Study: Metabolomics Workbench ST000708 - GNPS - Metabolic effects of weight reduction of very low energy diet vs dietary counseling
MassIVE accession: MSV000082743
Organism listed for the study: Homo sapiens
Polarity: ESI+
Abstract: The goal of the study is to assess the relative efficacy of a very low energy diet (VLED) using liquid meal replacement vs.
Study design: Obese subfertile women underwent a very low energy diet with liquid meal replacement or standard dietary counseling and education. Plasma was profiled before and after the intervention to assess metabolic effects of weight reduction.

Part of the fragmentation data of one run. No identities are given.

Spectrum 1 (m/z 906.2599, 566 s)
906.2582   1.000; 889.2267   0.013; 503.1050   0.018; 429.0878   0.176; 355.0702   0.126; 341.0158   0.065; 295.1027   0.012; 281.0507   0.041; 221.0830   0.034; 207.0313   0.014

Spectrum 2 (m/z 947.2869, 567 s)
947.2880   1.000; 59.0638   0.038

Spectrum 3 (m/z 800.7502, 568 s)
800.7495   0.249; 783.6456   0.057; 782.7365   1.000; 718.6062   0.316; 717.6001   0.071; 599.5096   0.072; 599.4955   0.059; 502.4943   0.148; 481.4252   0.041; 264.2687   0.152

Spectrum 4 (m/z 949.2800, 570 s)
949.2792   1.000; 932.7650   0.039; 914.5731   0.031; 889.5208   0.030; 717.6060   0.027; 59.8943   0.006; 59.0626   0.041

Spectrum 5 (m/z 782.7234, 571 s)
782.7177   1.000; 765.6700   0.009; 747.6150   0.019; 723.4905   0.012; 579.5393   0.010; 551.5021   0.187; 523.4715   0.046; 495.4519   0.010; 184.0737   0.070; 88.1131   0.245

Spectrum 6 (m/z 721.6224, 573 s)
721.6248   1.000; 719.3268   0.024; 619.5690   0.018; 580.5315   0.030; 521.4512   0.012; 493.4264   0.037; 467.4170   0.015; 439.3819   0.011; 59.0641   0.064

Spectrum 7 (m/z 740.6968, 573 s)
579.5252   0.532; 551.4931   0.486; 523.4604   1.000; 522.4585   0.632; 495.4289   0.409; 494.4269   0.376; 467.3994   0.642; 466.3966   0.652; 441.3828   0.805; 440.3794   0.877

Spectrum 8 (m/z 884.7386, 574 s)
884.7356   1.000; 867.7009   0.153; 625.5210   0.038; 611.4716   0.020; 601.5162   0.045; 599.4995   0.021; 597.4839   0.015; 575.5007   0.611; 573.4843   0.347; 88.1155   0.016

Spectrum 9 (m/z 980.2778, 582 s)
980.2764   1.000; 963.7278   0.020; 963.2551   0.018; 503.1064   0.102; 429.0881   0.132; 415.0380   0.022; 355.0693   0.091; 341.0181   0.045; 281.0509   0.088; 221.0839   0.036

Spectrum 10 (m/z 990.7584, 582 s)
990.7567   1.000; 973.8035   0.044; 955.8055   0.028; 955.6022   0.029; 921.7220   0.021; 909.5309   0.043; 796.6646   0.026; 671.5046   0.077; 669.4830   0.024; 645.4886   0.050

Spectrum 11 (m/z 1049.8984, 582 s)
1049.8970   1.000; 1031.9105   0.006; 822.6693   0.005; 821.6588   0.006; 769.6635   0.026; 767.6328   0.011; 184.0728   0.116; 88.1134   0.026

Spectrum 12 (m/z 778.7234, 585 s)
743.6222   0.363; 589.5164   0.190; 575.5007   0.328; 561.4846   0.539; 533.4579   0.180; 519.4393   0.524; 507.4399   0.160; 505.4246   0.387; 481.4241   1.000; 479.4077   0.381

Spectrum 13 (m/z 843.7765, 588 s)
826.6986   0.917; 808.6870   0.170; 600.5055   0.258; 598.4907   0.858; 597.4866   0.331; 572.4746   0.252; 548.4753   1.000; 547.4709   0.548; 546.4586   0.808; 545.4557   0.456

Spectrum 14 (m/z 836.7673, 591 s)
836.7632   1.000; 819.6936   0.017; 605.5565   0.018; 579.5269   0.011; 577.5162   0.160; 563.4669   0.012; 551.5009   0.040; 549.4889   0.048; 523.4661   0.026; 88.1126   0.243

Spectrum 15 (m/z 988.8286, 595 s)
988.8280   1.000; 971.8680   0.016; 971.6509   0.066; 907.5249   0.045; 824.6811   0.083; 824.6534   0.022; 649.5003   0.026; 545.4744   0.023; 521.4680   0.017; 88.1131   0.105

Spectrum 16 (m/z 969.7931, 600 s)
952.7469   0.133; 909.6805   0.030; 887.6731   0.032; 696.5076   0.125; 695.4990   0.054; 624.5007   1.000; 623.4987   0.411; 313.2714   0.036; 311.2396   0.021; 293.2245   0.025

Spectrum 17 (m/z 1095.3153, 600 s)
1095.3307   1.000; 949.7208   0.018; 849.6980   0.031; 624.5206   0.026; 268.9971   0.017; 59.0761   0.005; 59.0636   0.035

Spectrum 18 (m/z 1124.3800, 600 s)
1124.3672   1.000; 1064.9585   0.065; 1064.7766   0.016; 900.7090   0.045; 88.1143   0.329

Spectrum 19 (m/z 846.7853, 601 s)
829.7190   0.947; 601.5101   0.716; 600.5067   0.516; 575.4946   0.523; 573.4808   0.554; 551.4941   0.683; 550.4910   0.623; 549.4803   1.000; 548.4761   0.722; 547.4681   0.522

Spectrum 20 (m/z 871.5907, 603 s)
854.7296   1.000; 600.5046   0.507; 599.5027   0.249; 598.4897   0.819; 597.4865   0.433; 576.5049   0.824; 575.5010   0.523; 574.4893   0.927; 573.4863   0.610; 572.4745   0.222

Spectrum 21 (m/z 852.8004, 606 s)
852.8019   1.000; 817.6632   0.112; 801.6447   0.033; 579.5285   0.047; 577.5195   0.028; 572.5806   0.035; 551.4945   0.041; 550.5072   0.018; 549.3289   0.018; 102.1292   0.259

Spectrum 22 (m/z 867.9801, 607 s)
611.8971   0.141; 580.5177   0.257; 579.5300   0.257; 578.5242   0.308; 563.8002   0.152; 563.7796   0.169; 552.4959   0.167; 550.4741   0.167; 89.1166   0.258; 88.1129   1.000

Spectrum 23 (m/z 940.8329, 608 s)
940.8262   1.000; 923.7626   0.016; 629.5468   0.024; 627.5344   0.009; 625.5142   0.011; 603.5331   0.016; 599.5189   0.005; 100.1131   0.006; 88.1131   0.138

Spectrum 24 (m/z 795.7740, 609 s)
578.5229   0.635; 577.5192   0.236; 550.4922   0.557; 549.4875   0.240; 524.4758   0.339; 523.4726   0.179; 522.4603   1.000; 521.4565   0.527; 496.4445   0.748; 495.4412   0.476

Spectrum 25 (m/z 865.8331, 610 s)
848.7635   0.092; 602.5255   0.106; 580.5384   0.200; 578.5262   0.332; 577.5192   0.304; 552.5242   0.087; 552.5020   0.295; 551.4964   0.184; 550.4716   0.089; 88.1135   1.000

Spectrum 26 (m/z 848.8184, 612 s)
603.5254   0.703; 602.5216   0.523; 577.5090   0.736; 576.5063   0.631; 575.4948   0.903; 574.4910   0.701; 551.4934   1.000; 550.4899   0.982; 549.4811   0.856; 548.4752   0.591

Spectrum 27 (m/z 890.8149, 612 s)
890.8107   1.000; 873.7511   0.052; 617.5170   0.010; 605.5499   0.009; 603.5263   0.023; 586.5914   0.009; 579.5326   0.118; 577.5161   0.105; 575.4916   0.022; 88.1127   0.147

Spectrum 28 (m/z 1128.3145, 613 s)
1128.3141   1.000; 1111.2936   0.024; 577.1266   0.011; 503.1106   0.036; 429.0876   0.115; 355.0708   0.107; 341.0187   0.028; 295.1013   0.013; 281.0513   0.036; 221.0836   0.029

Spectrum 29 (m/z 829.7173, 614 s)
829.7262   1.000; 811.7150   0.109; 601.5118   0.061; 575.4989   0.019; 573.4861   0.225; 551.5044   0.111; 549.4897   0.020; 517.4667   0.018; 313.2711   0.018; 261.2217   0.048

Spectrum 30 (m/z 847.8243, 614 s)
830.7303   0.307; 602.5222   0.395; 576.5056   0.631; 575.5018   0.295; 574.4902   1.000; 573.4874   0.537; 552.5063   0.373; 550.4902   0.754; 549.4872   0.427; 548.4752   0.408

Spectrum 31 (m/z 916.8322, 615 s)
916.8240   1.000; 899.7974   0.014; 899.7593   0.038; 617.5076   0.009; 615.5045   0.016; 612.6068   0.007; 605.5472   0.242; 603.5350   0.042; 601.5250   0.010; 88.1129   0.140

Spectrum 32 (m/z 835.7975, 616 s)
576.5068   0.943; 575.5040   0.426; 564.5060   0.463; 562.4914   1.000; 561.4877   0.483; 550.4914   0.328; 538.4923   0.810; 537.4874   0.494; 536.4758   0.569; 535.4707   0.319

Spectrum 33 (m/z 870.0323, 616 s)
855.7665   1.000; 572.5800   0.409; 537.4707   0.396

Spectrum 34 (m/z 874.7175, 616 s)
857.7504   0.875; 601.5099   0.921; 600.5062   0.769; 599.5026   0.227; 579.5245   0.398; 578.5217   0.374; 577.5098   1.000; 576.5060   0.918; 575.4982   0.649; 574.4910   0.355

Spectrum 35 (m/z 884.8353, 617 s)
867.7382   0.255; 866.8318   0.399; 625.5198   0.145; 611.4991   0.189; 599.4982   0.132; 586.5925   0.084; 585.4894   0.142; 575.5034   0.087; 563.5042   1.000; 287.2358   0.090

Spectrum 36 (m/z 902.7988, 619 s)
902.7945   1.000; 885.7639   0.141; 605.5339   0.075; 604.5298   0.091; 603.5185   0.108; 602.5132   0.088; 601.5080   0.055; 600.5056   0.034; 598.8628   0.041; 597.8610   0.057

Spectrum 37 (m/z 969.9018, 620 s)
827.6937   0.098; 100.1146   0.070; 89.1178   0.108; 88.1130   1.000

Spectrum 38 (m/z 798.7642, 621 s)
581.5424   0.130; 580.5372   0.087; 553.5104   0.503; 552.5068   0.430; 551.5035   0.107; 525.4792   1.000; 524.4759   0.915; 523.4709   0.289; 497.4459   0.173; 496.4432   0.148

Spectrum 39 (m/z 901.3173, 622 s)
901.3170   0.414; 884.7717   0.469; 627.5253   0.353; 626.5216   0.205; 602.5148   0.208; 601.5070   0.358; 580.5262   0.408; 579.5251   1.000; 578.5182   0.820; 577.5159   0.347

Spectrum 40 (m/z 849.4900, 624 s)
604.5389   0.157; 603.5339   0.066; 578.5214   0.294; 577.5179   0.165; 576.5065   1.000; 575.5026   0.666; 552.5060   0.606; 551.5029   0.399; 550.4907   0.453; 549.4875   0.284

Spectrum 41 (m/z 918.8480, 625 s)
918.8475   0.327; 615.8998   0.053; 614.8958   0.782; 613.8919   1.000; 612.8860   0.071; 88.1130   0.068

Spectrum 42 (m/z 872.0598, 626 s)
615.6226   0.461; 601.5258   0.410; 599.4928   0.682; 589.5952   0.542; 588.6102   0.406; 575.5075   0.981; 574.6130   0.535; 573.5029   0.668; 369.3566   1.000; 337.2724   0.410

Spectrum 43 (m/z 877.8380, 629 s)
860.7670   0.314; 604.5294   0.805; 603.5246   0.890; 602.5210   0.426; 580.5283   0.631; 579.5249   0.760; 578.5161   1.000; 577.5093   0.874; 576.5059   0.483; 575.4964   0.144

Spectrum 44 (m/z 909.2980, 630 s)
909.2902   1.000; 883.7803   0.165; 627.5377   0.223; 607.8508   0.156; 605.8388   0.164; 604.8284   0.208; 603.5316   0.340; 601.5179   0.310; 599.5001   0.236; 577.5148   0.165

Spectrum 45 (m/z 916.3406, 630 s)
916.3391   1.000; 913.4238   0.006; 614.8936   0.018; 613.8875   0.162; 612.8837   0.421; 611.8777   0.448; 610.8755   0.040

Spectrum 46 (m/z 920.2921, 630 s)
917.3662   0.019; 616.8970   0.069; 615.8976   1.000; 614.8920   0.869; 613.8909   0.357; 612.8927   0.020; 611.8884   0.019; 577.5112   0.013

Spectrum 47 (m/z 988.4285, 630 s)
988.4304   1.000; 985.3067   0.010; 906.8970   0.019; 906.8326   0.019; 906.7551   0.716; 905.7710   0.019; 905.7335   0.028; 313.2437   0.011; 102.1302   0.012; 88.1131   0.132

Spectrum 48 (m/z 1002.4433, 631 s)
1002.4453   1.000; 985.8320   0.349; 985.8024   0.170; 703.6196   0.072; 677.5562   0.198; 655.5691   0.083; 653.5422   0.236; 627.5270   0.075; 625.5698   0.054; 102.1281   0.199

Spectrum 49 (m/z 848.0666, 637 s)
830.8593   0.180; 577.5159   0.225; 575.5114   0.750; 551.5182   0.587; 549.4799   0.147; 548.4630   0.073; 369.3614   1.000; 369.3435   0.506; 235.2413   0.048

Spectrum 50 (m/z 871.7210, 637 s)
871.7131   1.000; 855.8015   0.017; 855.7807   0.010; 855.7430   0.104; 615.6644   0.017; 615.6335   0.020; 615.6096   0.053; 614.6264   0.017; 265.2709   0.037; 264.2674   0.068

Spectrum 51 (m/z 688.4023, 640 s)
671.4063   0.036; 503.2932   0.031; 369.3472   1.000; 368.1835   0.107; 357.0608   0.026; 161.1339   0.059

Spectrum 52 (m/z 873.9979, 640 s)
856.7489   0.431; 603.5377   0.193; 600.5043   1.000; 599.5214   0.192; 599.5079   0.192; 577.5189   0.236; 576.5377   0.252; 576.5090   0.980; 575.5015   0.360; 574.5962   0.370

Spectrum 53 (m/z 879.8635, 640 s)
606.5444   0.690; 605.5416   0.777; 604.5375   0.383; 582.5416   0.184; 581.5414   0.226; 580.5299   0.876; 579.5255   1.000; 578.5201   0.710; 577.5126   0.381; 576.5034   0.137

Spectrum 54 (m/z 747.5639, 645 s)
747.5582   1.000; 745.1867   0.013; 379.2167   0.155; 369.3522   0.237; 319.2261   0.013; 319.1971   0.240; 203.1789   0.022; 175.1529   0.011; 161.1359   0.009; 147.1176   0.012

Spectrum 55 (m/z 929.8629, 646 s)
912.8087   0.826; 656.5674   0.400; 632.5701   0.479; 630.5529   1.000; 629.5518   0.481; 628.5383   0.837; 627.5325   0.457; 606.5533   0.760; 605.5477   0.439; 600.5053   0.231

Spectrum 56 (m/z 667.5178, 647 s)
370.3561   1.000; 369.3524   0.740; 259.2430   0.019; 244.2148   0.019; 243.2110   0.027; 233.2269   0.018; 175.1487   0.024; 161.1331   0.041; 147.1174   0.037; 135.1172   0.026

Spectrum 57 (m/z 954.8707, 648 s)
937.8208   1.000; 681.5811   0.144; 659.5961   0.190; 657.5798   0.224; 655.5646   0.803; 653.5499   0.939; 633.5803   0.121; 631.5665   0.139; 605.5508   0.915; 597.4872   0.174

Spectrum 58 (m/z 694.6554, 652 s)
677.6104   0.022; 579.5359   0.076; 371.3587   0.669; 370.3556   1.000; 369.3513   0.431; 244.2155   0.015; 243.2110   0.016; 162.1354   0.016; 161.1321   0.030; 147.1167   0.027

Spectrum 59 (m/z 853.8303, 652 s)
636.5949   0.024; 608.5768   0.037; 607.5623   0.027; 580.5377   1.000; 579.5350   0.448; 578.6944   0.010; 552.5062   0.544; 551.5016   0.307; 524.4752   0.011; 239.2365   0.011

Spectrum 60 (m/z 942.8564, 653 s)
942.8480   1.000; 925.8514   0.020; 925.8121   0.058; 645.5795   0.117; 643.5635   0.109; 641.5284   0.045; 629.5458   0.020; 603.5228   0.027; 601.5178   0.121; 599.5095   0.019

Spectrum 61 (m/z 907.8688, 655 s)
634.5862   0.506; 633.5818   0.276; 608.5651   1.000; 607.5601   0.863; 606.5453   0.837; 605.5390   0.759; 604.5374   0.306; 578.5222   0.576; 577.5115   0.274; 59.0628   0.239

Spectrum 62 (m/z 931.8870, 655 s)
914.8180   0.253; 634.5835   0.770; 633.5801   0.372; 632.5688   1.000; 631.5637   0.492; 630.5524   0.367; 604.5355   0.294; 603.5307   0.203; 602.5209   0.675; 601.5200   0.363

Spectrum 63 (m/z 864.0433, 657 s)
846.7996   0.197; 846.7725   0.069; 592.5753   0.033; 590.5565   1.000; 589.5497   0.426; 578.5209   0.217; 577.5197   0.103; 564.5402   0.891; 563.5313   0.415; 307.3034   0.022

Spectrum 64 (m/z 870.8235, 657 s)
870.8259   1.000; 853.7272   0.008; 599.4921   0.007; 583.5444   0.252; 582.5435   0.396; 581.5393   0.281; 580.5367   0.112; 579.5373   0.073; 575.4880   0.007; 571.4659   0.006

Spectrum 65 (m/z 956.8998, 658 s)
939.8334   0.434; 921.8171   0.045; 661.6071   0.199; 659.5946   1.000; 657.5775   0.281; 655.5637   0.102; 633.5765   0.051; 605.5434   0.034; 601.5173   0.070; 599.5020   0.702

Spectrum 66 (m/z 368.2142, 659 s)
351.2293   0.660; 310.0587   0.465; 257.2242   0.424; 243.2345   0.275; 161.1379   0.559; 161.1249   0.335; 159.1117   1.000; 147.1124   0.160; 101.0574   0.089; 88.1171   0.165

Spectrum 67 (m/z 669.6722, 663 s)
370.3560   1.000; 369.3527   0.703; 259.2410   0.016; 244.2141   0.014; 243.2113   0.018; 233.2259   0.014; 175.1478   0.014; 161.1322   0.031; 147.1166   0.030; 135.1166   0.020

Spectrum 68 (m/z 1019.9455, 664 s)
1019.9526   1.000; 1016.6898   0.011; 961.8102   0.008; 937.8223   0.104; 885.7964   0.025; 885.7477   0.008; 737.6984   0.041; 651.6046   0.010; 449.4107   0.010; 369.3519   0.377

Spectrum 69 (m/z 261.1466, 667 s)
202.1302   0.204; 201.0265   0.152; 200.0586   0.203; 160.0424   0.362; 159.9970   0.362; 159.0335   0.519; 142.0306   0.128; 140.0020   0.275; 99.9788   0.430; 98.9771   1.000

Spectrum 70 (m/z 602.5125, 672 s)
542.2632   0.029; 525.2521   0.029; 88.1129   1.000

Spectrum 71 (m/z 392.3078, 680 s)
280.1631   0.057; 279.1568   0.031; 271.9432   0.022; 262.1505   0.021; 168.0361   0.058; 167.0327   0.111; 150.0261   0.548; 149.0229   1.000; 113.1315   0.020; 71.0872   0.031

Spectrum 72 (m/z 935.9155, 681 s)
662.6144   0.942; 661.6143   0.396; 636.6009   1.000; 635.5956   0.519; 634.5859   0.314; 633.5800   0.152; 606.5526   0.288; 605.5490   0.152; 578.5217   0.700; 577.5165   0.472

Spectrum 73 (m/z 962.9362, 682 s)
689.6321   0.402; 665.6316   0.475; 664.6309   0.314; 663.6199   1.000; 662.6159   0.745; 661.6086   0.330; 605.5389   0.553; 604.5372   0.572; 577.5100   0.258; 576.5067   0.243

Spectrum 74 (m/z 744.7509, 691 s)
727.7328   1.000; 727.5872   0.078; 603.5311   0.190; 543.5925   0.068; 517.5099   0.088; 447.4790   0.283; 298.2697   0.067; 279.2275   0.065; 261.2226   0.062; 125.1288   0.072

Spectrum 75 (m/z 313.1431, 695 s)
296.2183   0.027; 269.0338   0.225; 239.0722   0.061; 205.0854   0.162; 187.0300   0.054; 149.0230   1.000; 121.0304   0.022; 105.0315   0.122; 91.0550   0.743; 65.0405   0.055

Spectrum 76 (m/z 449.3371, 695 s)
449.3431   1.000; 367.1537   0.032; 257.0058   0.016; 149.0199   0.012; 102.1329   0.041; 59.0626   0.396

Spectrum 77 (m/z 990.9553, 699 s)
717.6634   0.228; 693.6691   0.368; 692.6630   0.345; 691.6500   1.000; 690.6492   0.754; 689.6384   0.492; 688.6323   0.216; 605.5435   0.571; 604.5391   0.734; 603.5370   0.216

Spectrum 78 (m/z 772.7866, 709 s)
772.7897   1.000; 755.7634   0.779; 643.6372   0.027; 571.6190   0.029; 531.5159   0.027; 492.5522   0.053; 475.5226   0.377; 298.2724   0.035; 279.2321   0.036; 125.1333   0.020

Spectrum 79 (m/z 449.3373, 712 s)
449.3408   1.000; 367.1539   0.008; 350.3423   0.011; 337.1542   0.008; 328.9901   0.018; 59.0626   0.482

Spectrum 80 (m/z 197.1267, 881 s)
197.1289   0.569; 155.9738   1.000; 155.0989   0.080; 155.0814   0.248; 141.0904   0.124; 114.9484   0.659; 113.0346   0.316; 111.9837   0.114; 72.9388   0.219; 70.9603   0.165

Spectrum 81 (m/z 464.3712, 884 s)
464.3723   1.000; 447.1171   0.498; 431.0844   0.262; 429.0938   0.099; 343.0188   0.410; 342.0115   0.035; 341.0151   0.114; 223.0663   0.043; 88.1133   0.107; 74.0977   0.824

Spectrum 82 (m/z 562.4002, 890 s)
562.3986   1.000; 545.3655   0.019; 504.1832   0.014; 88.1137   0.303

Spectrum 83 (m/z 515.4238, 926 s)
455.2242   0.851; 437.2105   0.266; 414.2725   0.552; 413.2677   0.250; 329.2137   1.000; 143.0152   0.761; 115.0210   0.118; 89.1157   0.096; 88.1139   0.342; 55.0209   0.101

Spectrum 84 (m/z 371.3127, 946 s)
311.0405   0.163; 266.9991   0.363; 250.9862   0.191; 241.1786   0.216; 147.0670   0.270; 129.0546   1.000; 111.0443   0.390; 101.0595   0.242; 88.1133   0.243; 59.0628   0.335

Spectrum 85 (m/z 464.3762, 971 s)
464.3708   1.000; 447.3550   0.124; 447.1387   0.038; 447.1109   0.348; 431.0819   0.271; 429.0874   0.084; 343.0139   0.338; 341.0336   0.046; 88.1133   0.076; 74.0980   0.717

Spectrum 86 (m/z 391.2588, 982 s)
279.1591   0.066; 261.1485   0.018; 167.0336   0.120; 149.0233   1.000; 121.0287   0.021; 113.1328   0.020; 71.0868   0.031; 57.0727   0.018

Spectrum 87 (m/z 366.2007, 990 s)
366.2004   0.407; 331.9569   0.040; 331.2665   0.042; 305.9382   0.033; 282.1791   0.035; 279.0932   1.000; 263.0187   0.036; 223.1104   0.060; 201.0469   0.111; 88.1132   0.509

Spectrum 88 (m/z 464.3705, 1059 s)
464.3762   1.000; 447.1149   0.549; 431.0890   0.150; 429.0861   0.090; 343.0193   0.298; 342.0222   0.071; 341.0201   0.124; 326.9880   0.052; 88.1120   0.088; 74.0984   0.733

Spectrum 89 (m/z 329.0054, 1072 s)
329.0044   0.572; 284.9570   0.044; 253.0132   0.052; 252.9931   0.457; 251.0052   0.127; 176.9922   0.138; 174.9898   0.243; 164.9286   0.055; 98.9843   1.000; 80.9746   0.029

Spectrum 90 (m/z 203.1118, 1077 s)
203.1127   0.307; 161.0661   0.052; 143.0774   0.041; 143.0552   0.676; 143.0193   0.163; 111.0020   0.061; 102.0909   0.088; 101.9516   0.069; 101.0084   0.657; 82.9989   1.000

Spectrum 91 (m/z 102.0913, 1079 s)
102.0931   0.703; 74.0990   0.013; 60.0838   0.091; 60.0476   1.000; 58.0675   0.020

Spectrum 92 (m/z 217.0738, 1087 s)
217.0742   0.082; 214.9660   0.051; 200.0985   0.072; 158.0105   0.044; 157.0154   0.513; 155.0706   0.080; 114.9193   0.092; 98.9760   1.000; 83.0552   0.039; 71.9518   0.074

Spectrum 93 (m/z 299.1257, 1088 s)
299.1256   0.554; 243.0647   0.319; 238.9361   0.052; 216.9463   0.195; 194.9217   0.060; 186.9994   1.000; 153.0149   0.124; 136.9224   0.076; 130.9379   0.697; 96.9530   0.136

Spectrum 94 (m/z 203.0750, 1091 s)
203.0774   0.079; 161.9660   0.027; 161.0977   0.030; 143.0550   0.723; 143.0181   0.156; 111.0059   0.047; 102.0916   0.042; 101.9492   0.044; 101.0088   0.634; 82.9990   1.000

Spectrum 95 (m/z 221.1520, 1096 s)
221.1484   0.311; 203.1102   0.514; 161.1001   0.631; 143.0553   0.862; 143.0361   0.293; 143.0215   0.190; 101.0084   0.754; 100.9768   1.000; 98.9772   0.574; 82.9979   0.604

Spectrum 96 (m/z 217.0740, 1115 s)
159.0027   0.084; 158.9413   0.095; 158.0173   0.046; 158.0095   0.056; 157.0166   0.396; 156.9320   0.087; 155.0712   0.066; 114.9199   0.131; 98.9759   1.000; 54.9874   0.117

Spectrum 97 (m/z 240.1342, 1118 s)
240.1349   1.000; 223.1561   0.052; 198.1606   0.027; 198.1204   0.037; 198.0867   0.099; 180.9800   0.102; 177.0551   0.073; 149.0250   0.069; 127.0864   0.626; 85.0410   0.298

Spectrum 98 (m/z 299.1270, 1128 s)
299.1248   0.592; 243.0636   0.298; 238.9077   0.066; 216.9464   0.116; 194.9240   0.071; 187.0010   1.000; 153.0156   0.081; 152.9162   0.075; 130.9382   0.863; 96.9521   0.182
